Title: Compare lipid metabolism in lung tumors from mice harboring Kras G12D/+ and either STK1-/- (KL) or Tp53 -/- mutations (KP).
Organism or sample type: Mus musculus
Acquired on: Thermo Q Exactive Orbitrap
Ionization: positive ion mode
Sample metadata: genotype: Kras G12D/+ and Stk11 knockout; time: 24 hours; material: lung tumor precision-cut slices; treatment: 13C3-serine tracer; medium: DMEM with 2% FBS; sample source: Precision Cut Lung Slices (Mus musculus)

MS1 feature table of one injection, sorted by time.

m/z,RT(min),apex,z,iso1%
589.555,13.16,6.9e5,-,-
835.667,13.17,8.0e6,-,-
1122.774,13.17,3.3e6,1,79
912.840,13.17,1.6e6,-,-
839.554,13.17,1.0e6,-,-
764.522,13.17,7.9e5,-,-
940.833,13.17,7.0e5,-,-
802.632,13.18,8.3e6,1,51
872.616,13.18,2.4e6,1,54
1177.830,13.18,1.1e6,1,90
1024.758,13.18,1.1e6,-,-
793.570,13.18,8.4e5,-,-
915.856,13.18,7.7e5,-,-
749.589,13.18,7.0e5,-,-
914.664,13.19,5.6e6,1,55
974.751,13.19,3.5e6,1,71
1341.899,13.19,2.0e6,1,51
672.556,13.19,1.7e6,-,-
770.604,13.20,2.3e6,-,-
667.518,13.20,7.9e5,-,-
954.849,13.21,3.8e6,-,-
806.605,13.21,2.7e6,-,-
611.560,13.21,2.7e6,1,48
1000.758,13.21,1.6e6,1,72
1278.354,13.21,1.2e6,1,59
730.540,13.21,7.9e5,-,-
673.560,13.21,7.7e5,-,-
902.809,13.21,7.3e5,-,-
906.743,13.21,7.1e5,-,-
916.834,13.21,6.9e5,-,-
825.684,13.22,8.3e6,1,62
772.622,13.22,8.1e6,1,50
882.791,13.22,3.9e6,1,62
960.735,13.22,3.9e6,1,55
651.553,13.22,2.1e6,1,41
620.598,13.22,2.0e6,-,-
802.573,13.22,1.6e6,1,52
692.625,13.22,1.6e6,-,-
587.549,13.22,1.3e6,-,-
681.486,13.22,1.2e6,1,64
